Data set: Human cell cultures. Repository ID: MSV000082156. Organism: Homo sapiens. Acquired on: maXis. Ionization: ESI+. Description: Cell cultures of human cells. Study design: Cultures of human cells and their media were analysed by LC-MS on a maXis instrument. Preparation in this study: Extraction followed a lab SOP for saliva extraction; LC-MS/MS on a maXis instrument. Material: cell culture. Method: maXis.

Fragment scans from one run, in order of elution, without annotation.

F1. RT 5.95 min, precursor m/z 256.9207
-----
* (96.093 272)
* (121.101 43)
* (151.990 130)
* (187.123 211)
* (193.881 191)
* (210.083 278)
* (215.887 113)
* (215.899 142)
* (217.884 495)
* (228.906 110)
* (233.907 999)
* (235.880 188)
* (237.109 185)
* (240.136 206)
* (251.910 776)
* (253.912 162)
-----

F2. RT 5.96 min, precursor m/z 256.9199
-----
* (83.090 188)
* (115.969 218)
* (117.963 241)
* (174.856 326)
* (197.880 178)
* (210.932 218)
* (213.892 247)
* (215.885 267)
* (215.922 178)
* (225.888 228)
* (227.863 270)
* (232.907 214)
* (233.901 999)
* (233.943 181)
* (234.902 198)
* (235.891 557)
* (237.892 185)
* (251.907 560)
-----

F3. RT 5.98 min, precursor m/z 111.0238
-----
* (88.022 864)
* (97.015 999)
* (100.017 999)
* (101.058 577)
* (109.075 125)
-----

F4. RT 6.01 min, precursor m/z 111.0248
-----
* (88.002 274)
* (98.962 177)
* (99.512 274)
* (99.534 584)
* (99.590 177)
* (99.808 47)
* (100.022 156)
* (100.511 269)
* (108.518 999)
* (108.586 57)
-----

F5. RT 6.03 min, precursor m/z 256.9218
-----
* (115.964 360)
* (133.971 322)
* (167.865 347)
* (215.894 597)
* (217.885 275)
* (228.898 267)
* (233.902 699)
* (234.038 271)
* (234.893 622)
* (235.040 216)
* (235.895 999)
* (237.225 220)
* (238.879 343)
* (248.902 347)
* (253.901 461)
-----

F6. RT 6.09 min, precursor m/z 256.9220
-----
* (119.982 140)
* (167.142 168)
* (196.135 126)
* (215.866 186)
* (215.890 684)
* (217.865 71)
* (221.154 182)
* (228.168 279)
* (228.891 144)
* (233.903 999)
* (233.930 188)
* (235.867 157)
* (235.903 195)
* (238.076 111)
* (238.228 213)
* (251.909 986)
* (253.919 95)
* (256.921 166)
-----

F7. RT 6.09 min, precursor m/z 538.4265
-----
* (104.109 999)
* (176.979 258)
* (178.968 377)
* (185.088 475)
* (282.272 191)
* (302.817 289)
* (332.733 275)
* (348.051 351)
* (375.908 386)
* (383.712 253)
* (387.236 289)
* (453.685 182)
* (461.090 333)
* (495.713 382)
* (510.677 240)
* (536.365 195)
-----

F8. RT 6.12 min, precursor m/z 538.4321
-----
* (184.078 760)
* (319.190 738)
* (325.096 818)
* (367.149 636)
* (380.279 896)
* (438.704 647)
* (454.860 727)
* (481.956 988)
* (485.302 500)
* (495.819 863)
* (498.487 727)
* (500.460 749)
* (501.025 647)
* (503.298 999)
* (513.383 840)
* (515.706 919)
* (518.667 885)
* (518.708 715)
-----

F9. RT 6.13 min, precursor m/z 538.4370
-----
* (104.108 999)
* (119.087 314)
* (237.191 282)
* (238.117 288)
* (260.985 439)
* (263.938 277)
* (269.022 267)
* (388.158 366)
* (405.245 288)
* (473.309 319)
* (477.827 282)
* (483.819 539)
* (492.764 256)
* (494.832 340)
* (497.014 356)
* (513.709 303)
* (515.268 345)
* (519.805 293)
-----

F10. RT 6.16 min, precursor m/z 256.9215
-----
* (115.120 330)
* (115.965 361)
* (131.996 151)
* (137.133 236)
* (153.129 192)
* (155.149 239)
* (167.904 210)
* (171.974 273)
* (189.868 182)
* (195.135 226)
* (201.877 166)
* (210.938 154)
* (216.883 210)
* (217.895 242)
* (233.901 933)
* (234.907 261)
* (239.111 239)
* (251.913 999)
-----

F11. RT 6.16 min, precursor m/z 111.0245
-----
* (88.005 999)
* (91.010 705)
* (97.010 607)
* (98.002 725)
* (100.015 568)
* (107.012 666)
* (109.017 901)
-----

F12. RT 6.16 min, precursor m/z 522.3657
-----
* (104.108 382)
* (184.074 999)
* (185.075 369)
* (269.034 217)
* (287.943 308)
* (299.062 226)
* (314.780 256)
* (326.090 343)
* (392.758 230)
* (401.886 356)
* (409.211 235)
* (445.264 191)
* (447.692 261)
* (457.727 208)
* (479.663 191)
* (498.497 239)
* (499.009 373)
* (507.517 426)
-----

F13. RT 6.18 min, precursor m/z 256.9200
-----
* (98.989 165)
* (109.101 198)
* (115.965 600)
* (191.989 204)
* (192.882 201)
* (215.893 265)
* (219.900 279)
* (231.911 47)
* (232.019 61)
* (233.899 999)
* (234.901 293)
* (235.902 486)
* (242.853 159)
* (248.911 193)
* (251.906 659)
* (251.971 73)
* (253.896 190)
* (256.918 346)
-----

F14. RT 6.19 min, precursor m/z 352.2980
-----
* (184.072 702)
* (203.107 290)
* (237.253 187)
* (256.268 166)
* (263.951 157)
* (264.270 999)
* (265.277 184)
* (331.303 196)
* (341.883 234)
* (343.279 403)
* (343.784 187)
-----

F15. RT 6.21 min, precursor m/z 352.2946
-----
* (95.085 273)
* (101.060 254)
* (123.083 191)
* (184.075 999)
* (185.072 227)
* (186.199 87)
* (251.913 248)
* (256.263 380)
* (264.266 693)
* (265.270 158)
* (282.844 210)
* (295.160 287)
* (307.910 169)
* (310.936 150)
* (331.297 216)
* (343.163 262)
* (343.287 202)
* (350.330 240)
-----

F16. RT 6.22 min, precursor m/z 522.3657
-----
* (99.042 999)
* (106.117 804)
* (167.080 840)
* (184.073 779)
* (299.077 609)
* (345.164 390)
* (397.904 658)
* (409.828 633)
* (444.820 548)
* (460.900 365)
* (462.263 451)
* (495.708 926)
* (497.985 536)
* (498.497 609)
* (499.582 633)
* (505.352 475)
* (507.496 767)
* (520.201 475)
-----

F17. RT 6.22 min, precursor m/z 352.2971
-----
* (141.093 121)
* (184.074 999)
* (236.235 245)
* (256.262 208)
* (264.268 406)
* (288.829 94)
* (299.796 124)
* (307.805 129)
* (308.851 49)
* (323.213 124)
* (334.859 146)
* (335.853 267)
-----

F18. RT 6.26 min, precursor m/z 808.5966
-----
* (173.127 49)
* (184.075 999)
* (185.075 95)
* (192.139 41)
* (254.154 55)
* (258.109 42)
* (275.973 41)
* (372.183 43)
* (373.761 42)
* (382.461 62)
* (390.999 54)
* (439.268 42)
* (445.040 41)
* (588.932 52)
* (644.853 41)
* (751.374 79)
* (770.261 53)
* (806.562 209)
-----

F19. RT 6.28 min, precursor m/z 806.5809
-----
* (125.035 93)
* (136.077 64)
* (184.074 999)
* (185.074 98)
* (269.002 79)
* (283.993 84)
* (294.085 87)
* (301.116 60)
* (325.926 69)
* (347.182 63)
* (502.517 65)
* (588.894 66)
* (657.809 61)
* (674.403 60)
* (765.730 87)
* (768.456 64)
* (788.311 112)
* (806.573 398)
-----

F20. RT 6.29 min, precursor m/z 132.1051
-----
* (86.096 613)
* (106.021 531)
* (113.966 577)
* (115.964 277)
* (132.104 999)
-----

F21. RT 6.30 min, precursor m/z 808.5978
-----
* (87.100 60)
* (171.072 57)
* (184.076 999)
* (185.079 229)
* (205.131 70)
* (227.168 81)
* (276.094 58)
* (285.004 76)
* (496.318 58)
* (654.185 60)
* (726.888 164)
* (730.093 62)
* (743.782 69)
* (754.080 145)
* (793.077 126)
* (803.737 58)
* (806.566 339)
* (808.586 471)
-----

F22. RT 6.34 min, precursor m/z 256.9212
-----
* (115.961 215)
* (126.052 183)
* (156.894 237)
* (174.906 186)
* (212.011 208)
* (215.887 516)
* (217.880 157)
* (233.901 999)
* (233.938 227)
* (235.873 163)
* (240.022 230)
* (241.217 247)
* (251.911 487)
* (253.909 314)
* (255.169 340)
* (255.192 237)
-----

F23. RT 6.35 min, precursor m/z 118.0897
-----
* (117.960 102)
* (118.086 999)
-----

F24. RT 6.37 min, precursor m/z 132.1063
-----
* (86.098 999)
* (100.012 248)
* (111.018 157)
* (132.103 598)
-----

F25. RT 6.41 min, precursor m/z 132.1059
-----
* (86.097 217)
* (87.101 79)
* (91.010 100)
* (97.960 71)
* (99.012 53)
* (110.019 181)
* (111.021 122)
* (113.027 49)
* (113.965 133)
* (114.959 91)
* (115.936 14)
* (132.103 999)
-----

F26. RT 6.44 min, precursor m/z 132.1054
-----
* (86.096 277)
* (87.064 46)
* (87.102 85)
* (88.004 155)
* (88.025 145)
* (109.022 31)
* (110.017 38)
* (112.018 222)
* (113.965 74)
* (132.104 999)
-----

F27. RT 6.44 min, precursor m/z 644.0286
-----
* (181.082 435)
* (235.977 999)
* (244.745 564)
* (348.939 509)
* (356.976 426)
* (359.174 768)
* (386.977 740)
* (402.263 888)
* (407.768 472)
* (427.212 638)
* (427.725 463)
* (459.795 453)
* (500.681 620)
* (513.005 426)
* (542.164 509)
* (563.466 879)
* (596.115 435)
* (622.992 500)
-----

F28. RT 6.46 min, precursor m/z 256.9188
-----
* (97.101 445)
* (115.967 228)
* (118.975 418)
* (119.961 263)
* (211.892 232)
* (215.888 511)
* (215.930 244)
* (220.888 275)
* (231.935 298)
* (233.899 999)
* (234.918 135)
* (252.911 186)
-----

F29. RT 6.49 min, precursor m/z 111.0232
-----
* (79.499 103)
* (90.510 220)
* (91.000 84)
* (97.011 236)
* (98.515 244)
* (99.513 779)
* (100.228 55)
* (100.511 189)
* (108.519 999)
* (108.594 30)
* (109.019 145)
* (109.464 52)
* (109.515 215)
-----

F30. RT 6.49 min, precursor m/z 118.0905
-----
* (91.054 100)
* (93.952 81)
* (118.089 999)
-----
